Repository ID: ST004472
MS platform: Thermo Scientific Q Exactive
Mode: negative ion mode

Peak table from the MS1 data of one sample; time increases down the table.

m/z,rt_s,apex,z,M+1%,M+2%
334.177,816,1.8e5,1,20,-
166.983,816,1.7e5,-,-,-
217.106,816,7.9e4,-,-,-
159.023,816,6.7e4,-,-,-
472.207,816,5.1e4,-,-,-
197.993,816,4.4e4,-,-,-
190.003,816,4.4e4,-,-,-
74.988,816,4.3e4,-,-,-
127.051,817,4.5e4,-,-,-
272.108,819,2.8e5,-,-,-
242.097,819,1.5e5,-,-,-
74.044,819,9.7e4,-,-,-
245.075,820,3.2e5,-,-,-
102.056,820,2.0e5,-,-,-
217.976,820,1.5e5,-,-,-
128.035,820,1.5e5,-,-,-
173.986,820,1.3e5,-,-,-
74.988,820,4.5e4,-,-,-
104.001,821,1.8e5,-,-,-
220.063,821,1.6e5,-,-,-
194.818,821,1.6e5,-,-,-
134.844,821,7.3e4,-,-,-
321.061,821,6.2e4,-,-,-
305.084,821,4.9e4,-,-,-
114.897,821,4.7e4,-,-,-
156.944,821,4.3e4,-,-,-
102.038,821,4.3e4,-,-,-
320.047,823,2.9e5,-,-,-
196.904,823,1.8e5,-,-,-
155.975,823,7.7e4,-,-,-
355.977,823,7.5e4,-,-,-
200.023,823,4.2e4,-,-,-
416.144,824,4.1e5,-,-,-
262.024,824,2.1e5,-,-,-
290.118,824,1.8e5,-,-,-
189.013,824,1.7e5,-,-,-
159.970,824,1.4e5,-,-,-
203.960,824,1.3e5,-,-,-
462.114,824,1.2e5,-,-,-
100.933,824,1.2e5,-,-,-
156.998,824,8.4e4,-,-,-
141.070,824,8.4e4,-,-,-
238.949,824,8.0e4,-,-,-
279.000,824,7.6e4,-,-,-
415.141,824,7.0e4,-,-,-
197.567,824,7.0e4,-,-,-
113.926,824,6.4e4,-,-,-
186.038,826,3.1e5,-,-,-
217.104,826,8.2e4,-,-,-
141.960,826,7.2e4,-,-,-
316.116,826,6.1e4,-,-,-
144.027,826,5.3e4,-,-,-
75.029,826,4.7e4,-,-,-
208.020,826,4.6e4,-,-,-
161.994,826,4.1e4,-,-,-
300.192,827,4.4e5,1,15,-
231.059,827,3.2e5,-,-,-
186.025,827,8.7e4,-,-,-
177.903,827,6.1e4,-,-,-
76.012,827,5.8e4,-,-,-
328.050,827,5.2e4,-,-,-
291.068,827,5.0e4,-,-,-
105.032,827,4.2e4,-,-,-
237.953,828,4.1e5,1,11,-
202.003,828,2.2e5,-,-,-
194.992,828,1.9e5,-,-,-
132.923,828,1.8e5,-,-,-
234.958,828,1.3e5,-,-,-
350.860,828,1.2e5,-,-,-
285.001,828,1.2e5,-,-,-
246.046,828,1.1e5,-,-,-
274.879,828,1.0e5,-,-,-
193.910,828,9.4e4,-,-,-
284.919,828,9.3e4,-,-,-
344.027,828,8.1e4,-,-,-
247.024,828,7.6e4,-,-,-
284.006,828,6.8e4,-,-,-
307.046,828,6.7e4,-,-,-
389.125,828,6.5e4,-,-,-
279.997,828,6.3e4,-,-,-
471.084,828,6.2e4,-,-,-
261.040,828,5.7e4,-,-,-
314.930,830,3.9e5,1,17,-
273.883,830,3.0e5,-,-,-
159.992,830,1.2e5,-,-,-
458.191,830,8.7e4,-,-,-
356.977,830,5.8e4,-,-,-
174.934,830,5.4e4,-,-,-
85.999,831,9.9e4,-,-,-
116.972,831,4.8e4,-,-,-
118.927,833,3.7e5,-,-,-
196.902,833,3.6e5,-,-,-
176.895,833,1.3e5,-,-,-
270.888,833,8.7e4,-,-,-
237.871,833,4.8e4,-,-,-
218.942,834,2.9e5,-,-,-
217.853,834,2.9e5,-,-,-
214.859,834,1.2e5,-,-,-
100.926,834,1.0e5,-,-,-
276.931,834,8.2e4,-,-,-
337.917,834,7.1e4,-,-,-
316.890,834,5.2e4,-,-,-
132.900,836,3.7e5,-,-,-
292.895,836,2.8e5,-,-,-
178.950,836,2.2e5,-,-,-
88.988,836,2.0e5,-,-,-
176.933,836,1.8e5,-,-,-
178.963,836,1.6e5,-,-,-
118.942,836,1.5e5,-,-,-
138.890,836,9.7e4,-,-,-
232.874,836,8.9e4,-,-,-
238.971,836,6.6e4,-,-,-
152.917,836,5.7e4,-,-,-
318.149,836,5.2e4,-,-,-
144.915,836,5.1e4,-,-,-
178.844,836,4.5e4,-,-,-
171.910,836,4.1e4,-,-,-
330.841,837,4.2e5,-,-,-
254.949,837,4.1e5,-,-,-
129.055,837,3.9e5,-,-,-
257.845,837,3.6e5,-,-,-
254.894,837,3.5e5,-,-,-
276.842,837,3.1e5,-,-,-
79.957,837,3.1e5,-,-,-
175.936,837,2.8e5,-,-,-
198.881,837,2.2e5,-,-,-
176.916,837,2.0e5,-,-,-
314.876,837,1.9e5,-,-,-
156.927,837,1.7e5,-,-,-
236.883,837,1.7e5,-,-,-
314.864,837,1.4e5,-,-,-
274.862,837,1.4e5,-,-,-
198.883,837,1.4e5,-,-,-
180.882,837,1.3e5,-,-,-
218.905,837,9.0e4,-,-,-
98.987,837,8.5e4,-,-,-
276.917,837,7.8e4,-,-,-
227.830,837,7.5e4,-,-,-
94.972,837,7.2e4,-,-,-
332.837,837,6.5e4,-,-,-
198.919,837,5.2e4,-,-,-
143.915,838,4.0e5,-,-,-
318.826,838,1.6e5,-,-,-
317.827,838,1.4e5,-,-,-
451.116,838,1.4e5,-,-,-
177.888,838,9.4e4,-,-,-
117.055,838,8.1e4,-,-,-
203.029,838,5.9e4,-,-,-
238.891,838,5.5e4,-,-,-
126.056,838,4.1e4,-,-,-
232.883,840,4.5e5,-,-,-
320.827,840,2.3e5,-,-,-
254.910,840,1.9e5,-,-,-
196.904,840,1.8e5,-,-,-
116.888,840,1.7e5,-,-,-
314.829,840,1.6e5,-,-,-
134.845,840,9.5e4,-,-,-
166.014,840,9.1e4,-,-,-
312.855,840,8.3e4,-,-,-
196.901,841,4.4e5,-,-,-
133.014,841,2.6e5,-,-,-
237.952,841,2.6e5,-,-,-
240.870,841,2.2e5,-,-,-
238.870,841,1.5e5,-,-,-
234.872,841,1.1e5,-,-,-
234.958,841,8.7e4,-,-,-
292.905,841,7.3e4,-,-,-
216.901,841,6.0e4,-,-,-
134.945,841,4.5e4,-,-,-
194.937,843,2.6e5,-,-,-
134.916,843,1.3e5,-,-,-
156.895,843,9.7e4,-,-,-
204.986,844,2.6e5,-,-,-
162.893,844,2.0e5,-,-,-
247.033,844,2.0e5,-,-,-
219.002,844,1.4e5,-,-,-
304.134,844,1.3e5,-,-,-
159.893,844,1.2e5,-,-,-
77.015,844,1.2e5,-,-,-
160.892,844,1.2e5,-,-,-
232.892,844,1.0e5,-,-,-
204.903,844,6.5e4,-,-,-
158.892,844,6.2e4,-,-,-
284.098,845,3.9e5,-,-,-
298.114,845,2.2e5,-,-,-
261.049,845,1.9e5,-,-,-
330.869,845,1.4e5,-,-,-
161.893,845,7.8e4,-,-,-
278.981,845,7.2e4,-,-,-
203.991,845,7.1e4,-,-,-
248.973,845,6.9e4,-,-,-
215.032,845,6.0e4,-,-,-
275.065,845,5.0e4,-,-,-
242.051,845,4.6e4,-,-,-
161.045,847,3.0e5,-,-,-
286.177,847,1.8e5,1,17,-
272.969,847,1.3e5,-,-,-
164.895,847,8.1e4,-,-,-
277.033,847,7.0e4,-,-,-
159.022,847,6.7e4,-,-,-
157.018,847,4.6e4,-,-,-
160.001,847,4.5e4,-,-,-
324.133,847,4.3e4,-,-,-
236.861,848,4.2e5,-,-,-
314.980,848,2.9e5,1,14,-
238.859,848,1.1e5,-,-,-
337.054,848,7.5e4,-,-,-
125.024,848,6.0e4,-,-,-
198.905,848,5.2e4,-,-,-
130.060,848,4.9e4,-,-,-
123.858,848,4.7e4,-,-,-
258.945,848,4.6e4,-,-,-
375.010,848,4.5e4,-,-,-
229.009,848,4.2e4,-,-,-
145.098,848,4.1e4,-,-,-
132.946,850,3.0e5,-,-,-
256.947,850,2.6e5,-,-,-
334.838,850,2.3e5,-,-,-
299.002,850,1.7e5,-,-,-
388.911,850,9.2e4,-,-,-
407.089,850,8.5e4,-,-,-
239.968,850,6.3e4,-,-,-
97.976,850,4.9e4,-,-,-
299.989,850,4.6e4,-,-,-
292.827,850,4.1e4,-,-,-
450.921,851,3.9e5,1,14,24
212.957,851,3.7e5,-,-,-
216.027,851,3.6e5,-,-,-
192.957,851,3.2e5,-,-,-
350.869,851,2.6e5,-,-,-
490.856,851,2.4e5,-,-,-
394.859,851,2.3e5,-,-,-
296.882,851,2.3e5,-,-,-
354.924,851,1.9e5,-,-,-
452.900,851,1.9e5,-,-,-
492.835,851,1.3e5,-,-,-
412.956,851,1.2e5,-,-,-
506.887,851,1.1e5,-,-,-
432.814,851,1.1e5,-,-,-
550.877,851,1.0e5,-,-,-
492.854,851,9.8e4,-,-,-
588.833,851,9.5e4,-,-,-
134.943,851,9.1e4,-,-,-
143.970,851,8.7e4,-,-,-
448.846,851,8.7e4,-,-,-
158.057,851,7.6e4,-,-,-
336.971,851,7.5e4,-,-,-
172.001,851,7.2e4,-,-,-
454.898,851,7.1e4,-,-,-
370.946,851,6.9e4,-,-,-
590.813,851,6.6e4,-,-,-
434.794,851,5.8e4,-,-,-
116.978,851,5.7e4,-,-,-
298.880,851,5.7e4,-,-,-
548.898,851,5.7e4,-,-,-
230.913,851,5.5e4,-,-,-
686.810,851,5.1e4,-,-,-
494.833,851,5.0e4,-,-,-
337.945,851,4.2e4,-,-,-
511.146,853,2.8e5,-,-,-
451.125,853,2.4e5,-,-,-
159.938,853,1.7e5,-,-,-
198.897,853,1.5e5,-,-,-
290.934,853,1.3e5,-,-,-
374.949,853,1.3e5,-,-,-
229.093,853,1.2e5,-,-,-
160.968,853,9.7e4,-,-,-
609.123,853,9.2e4,-,-,-
336.836,853,8.8e4,-,-,-
214.955,853,7.2e4,-,-,-
396.857,853,6.9e4,-,-,-
214.905,853,6.6e4,-,-,-
328.890,853,6.5e4,-,-,-
137.024,853,6.5e4,-,-,-
216.994,853,6.4e4,-,-,-
159.965,853,6.3e4,-,-,-
396.838,853,6.1e4,-,-,-
396.979,853,6.0e4,-,-,-
336.817,853,5.8e4,-,-,-
172.985,853,5.2e4,-,-,-
494.815,853,5.1e4,-,-,-
510.143,853,4.9e4,-,-,-
549.102,853,4.8e4,-,-,-
508.885,853,4.7e4,-,-,-
352.145,854,1.6e5,-,-,-
174.933,854,1.4e5,-,-,-
412.166,854,1.3e5,-,-,-
335.138,854,6.1e4,-,-,-
139.975,854,5.5e4,-,-,-
110.024,854,5.0e4,-,-,-
95.985,854,5.0e4,-,-,-
270.934,854,4.6e4,-,-,-
458.191,855,1.5e5,-,-,-
159.052,855,1.2e5,-,-,-
472.206,855,9.4e4,-,-,-
116.959,857,1.4e5,-,-,-
280.043,857,7.8e4,-,-,-
278.967,857,5.8e4,-,-,-
416.144,858,9.3e4,-,-,-
160.949,861,2.3e5,-,-,-
304.134,861,5.2e4,-,-,-
277.975,861,5.0e4,-,-,-
241.012,863,2.3e5,-,-,-
155.065,863,1.4e5,-,-,-
135.894,863,1.4e5,-,-,-
114.975,863,5.1e4,-,-,-
136.891,864,3.5e5,-,-,-
120.012,865,9.1e4,-,-,-
132.900,865,5.7e4,-,-,-
96.009,865,4.4e4,-,-,-
137.892,865,4.2e4,-,-,-
240.019,867,1.5e5,1,17,-
121.013,867,5.7e4,-,-,-
114.897,867,4.9e4,-,-,-
255.013,867,4.7e4,-,-,-
76.970,868,2.4e5,-,-,-
93.046,868,9.6e4,-,-,-
96.977,868,8.9e4,-,-,-
115.939,868,7.8e4,-,-,-
157.005,868,7.3e4,-,-,-
110.072,868,5.3e4,-,-,-
90.971,868,4.5e4,-,-,-
154.940,868,4.5e4,-,-,-
161.944,868,4.1e4,-,-,-
96.969,870,1.6e5,-,-,-
162.939,870,1.5e5,-,-,-
220.887,870,8.4e4,-,-,-
278.000,870,6.0e4,-,-,-
365.051,870,5.5e4,-,-,-
248.071,870,5.4e4,-,-,-
318.864,870,4.7e4,-,-,-
271.998,870,4.4e4,-,-,-
157.054,871,2.2e5,-,-,-
195.905,871,1.7e5,-,-,-
95.980,871,1.5e5,-,-,-
278.929,871,9.0e4,-,-,-
192.911,871,7.2e4,-,-,-
203.028,871,7.0e4,-,-,-
236.918,871,6.9e4,-,-,-
188.905,871,6.2e4,-,-,-
78.959,871,4.1e4,-,-,-
189.012,873,1.3e5,-,-,-
95.010,873,4.0e4,-,-,-
138.019,874,2.9e5,-,-,-
220.944,874,1.6e5,-,-,-
144.975,874,1.1e5,-,-,-
270.003,874,1.1e5,-,-,-
286.916,874,7.8e4,-,-,-
156.005,874,7.8e4,-,-,-
132.867,874,5.7e4,-,-,-
204.913,874,5.7e4,-,-,-
114.976,874,4.2e4,-,-,-
134.973,874,4.2e4,-,-,-
262.955,875,4.3e5,-,-,-
96.976,875,3.8e5,-,-,-
196.983,875,2.2e5,-,-,-
159.939,875,1.9e5,-,-,-
118.927,875,1.5e5,-,-,-
100.985,875,1.4e5,-,-,-
270.942,875,1.3e5,-,-,-
256.995,875,1.3e5,-,-,-
302.947,875,1.3e5,-,-,-
272.883,875,1.0e5,-,-,-
116.969,875,8.1e4,-,-,-
162.960,875,7.3e4,-,-,-
237.952,875,7.1e4,-,-,-
106.041,875,6.8e4,-,-,-
310.935,875,6.0e4,-,-,-
300.991,875,5.7e4,-,-,-
188.939,875,5.4e4,-,-,-
278.986,877,3.6e5,-,-,-
344.958,877,2.6e5,-,-,-
232.979,877,1.9e5,-,-,-
232.924,877,1.3e5,-,-,-
173.957,877,1.3e5,-,-,-
235.953,877,1.2e5,-,-,-
322.995,877,1.0e5,-,-,-
384.950,877,9.1e4,-,-,-
128.045,877,6.4e4,-,-,-
122.024,877,6.1e4,-,-,-
174.954,877,6.0e4,-,-,-
155.946,877,5.3e4,-,-,-
392.937,877,4.4e4,-,-,-
352.945,878,2.5e5,-,-,-
434.948,878,2.1e5,-,-,-
258.986,878,1.6e5,-,-,-
235.181,878,1.1e5,-,-,-
156.027,878,7.9e4,-,-,-
466.953,878,7.5e4,-,-,-
176.044,878,5.9e4,-,-,-
197.993,878,5.6e4,-,-,-
123.056,878,5.3e4,-,-,-
178.972,878,5.3e4,-,-,-
178.983,878,4.7e4,-,-,-
299.006,880,4.3e5,-,-,-
197.048,880,3.0e5,-,-,-
516.950,880,2.7e5,-,-,-
283.028,880,2.5e5,-,-,-
508.963,880,2.3e5,-,-,-
156.001,880,2.2e5,-,-,-
